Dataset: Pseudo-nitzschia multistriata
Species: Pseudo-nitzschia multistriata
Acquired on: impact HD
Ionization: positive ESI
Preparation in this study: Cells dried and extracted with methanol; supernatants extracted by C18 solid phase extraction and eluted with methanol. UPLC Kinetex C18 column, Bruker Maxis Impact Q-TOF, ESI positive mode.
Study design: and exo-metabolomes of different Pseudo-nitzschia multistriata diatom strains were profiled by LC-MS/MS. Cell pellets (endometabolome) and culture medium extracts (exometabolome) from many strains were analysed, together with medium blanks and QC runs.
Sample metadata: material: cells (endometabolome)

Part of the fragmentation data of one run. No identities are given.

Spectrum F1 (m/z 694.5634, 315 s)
#m/z	相対強度
694.5642	100
472.3583	37
236.1315	18
458.3419	18
473.3633	12
521.4561	9
440.3319	7
459.3431	5
460.3549	4
522.4567	3
454.3393	3
470.3429	2
237.1389	2
162.0886	2
237.2009	2
95.0500	1
441.3329	1
311.2375	1
523.4630	1
474.3747	1
691.4840	1
667.4638	1

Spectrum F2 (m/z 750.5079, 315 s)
#m/z	相対強度
184.0488	100
146.9532	55
567.4348	38
750.5129	26
691.4266	17
568.4383	15
545.4581	10
692.4379	9
569.4509	6
546.4500	5
748.5201	5
497.2988	4
86.0586	4
97.0292	4
477.3047	3
185.0498	3
311.2452	3
494.2772	3
110.0740	3
693.4341	3
570.4614	3

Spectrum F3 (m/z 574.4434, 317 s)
#m/z	相対強度
574.4438	100
334.2236	13
335.2306	3
517.4226	2
518.4295	1
352.2347	1
336.2283	1
121.0738	1
102.0925	1
496.8812	1
211.0715	1

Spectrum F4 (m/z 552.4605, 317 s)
#m/z	相対強度
312.2417	100
237.2037	47
219.1926	29
121.0695	29
135.0871	22
550.6273	20
76.0005	19
330.2524	16
149.1047	15
313.2400	13
220.1934	12
266.2331	8
109.0675	8
107.0522	7
238.2073	7
97.0679	7
123.0869	6
473.3353	5
137.1033	5
163.1216	5
125.1001	4
363.1661	4
95.0509	4
85.0633	4
205.1705	4
193.0620	4
111.0807	3
83.0446	3
294.2259	3
150.1077	3
223.0751	3
474.3263	3
155.1186	3
139.0860	3
136.0887	3
81.0326	3

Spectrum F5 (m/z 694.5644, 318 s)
#m/z	相対強度
694.5630	100
472.3590	36
458.3422	19
236.1301	18
473.3624	11
521.4551	9
454.3480	8
440.3311	6
460.3603	6
459.3477	5
470.3430	3
522.4562	2
144.0731	2
461.3580	2
474.3719	2
237.2024	2
452.3330	2
145.0760	2
311.2448	2
455.3649	2
441.3311	2
692.5546	2
124.0625	1
220.1937	1
309.1188	1

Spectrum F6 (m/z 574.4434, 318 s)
#m/z	相対強度
574.4440	100
334.2209	12
335.2302	4
123.0110	1
138.0367	1
456.3405	1
281.1255	1
209.0571	1
391.2317	1
419.2261	1
245.2050	1
217.0891	1

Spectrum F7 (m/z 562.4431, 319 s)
#m/z	相対強度
562.4412	100
320.2107	14
505.4188	4
559.4093	3
334.2199	3
282.2674	3
310.3023	3

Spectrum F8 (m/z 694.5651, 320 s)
#m/z	相対強度
694.5637	100
472.3577	41
458.3415	20
521.4516	18
236.1294	12
473.3628	10
460.3633	7
440.3318	7
522.4633	6
459.3487	5
454.3415	4
470.3429	4
111.0843	3
162.0872	3
109.0695	3
97.0290	3
237.2010	3
211.1847	2
474.3541	2
237.1309	2
442.3506	2
238.1338	2
421.2057	2
377.1805	2
237.0871	2
365.1777	2
153.1054	2

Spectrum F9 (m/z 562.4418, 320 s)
#m/z	相対強度
562.4421	100
320.2089	5
334.2224	5
282.2690	3
310.2997	2
237.0887	2
335.2245	2
505.4214	2
166.0695	2
519.2506	2
181.0565	2
267.1056	1
123.0488	1
153.0645	1
503.3196	1

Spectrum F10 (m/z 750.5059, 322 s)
#m/z	相対強度
146.9529	100
184.0503	95
567.4367	80
750.5126	43
691.4302	39
545.4554	38
568.4393	34
546.4588	24
692.4365	17
437.2007	13
569.4506	9
86.0580	9
164.9677	8
88.0738	7
312.2493	6
311.2524	6
81.0321	5
693.4373	5
95.0497	5
185.0553	4
309.2265	4
439.2087	4
476.3102	4
83.0508	4
237.2063	4
748.5994	4
217.1751	4
369.1720	4
407.2303	3
247.1512	3
267.1037	3
179.0452	3
218.1886	3

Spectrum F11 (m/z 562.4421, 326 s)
#m/z	相対強度
562.4422	100
334.2167	6
310.2976	6
311.2609	6
197.0547	6
119.0565	5
123.0105	5
559.4048	5
237.0884	4
560.4307	4
133.0718	4
447.3023	4
392.1927	4

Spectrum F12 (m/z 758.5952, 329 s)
#m/z	相対強度
758.5964	100
474.3730	61
520.3592	24
236.1306	22
475.3761	16
184.0498	16
502.3528	10
521.3635	9
472.3593	6
456.3593	5
457.3740	4
756.5886	4
144.0718	4
476.3868	4
363.1713	3
504.3687	3
619.4713	3
185.0549	2
603.5444	2
755.5379	2
146.9548	2
503.3577	2
172.0855	2
237.1329	2
385.1688	2
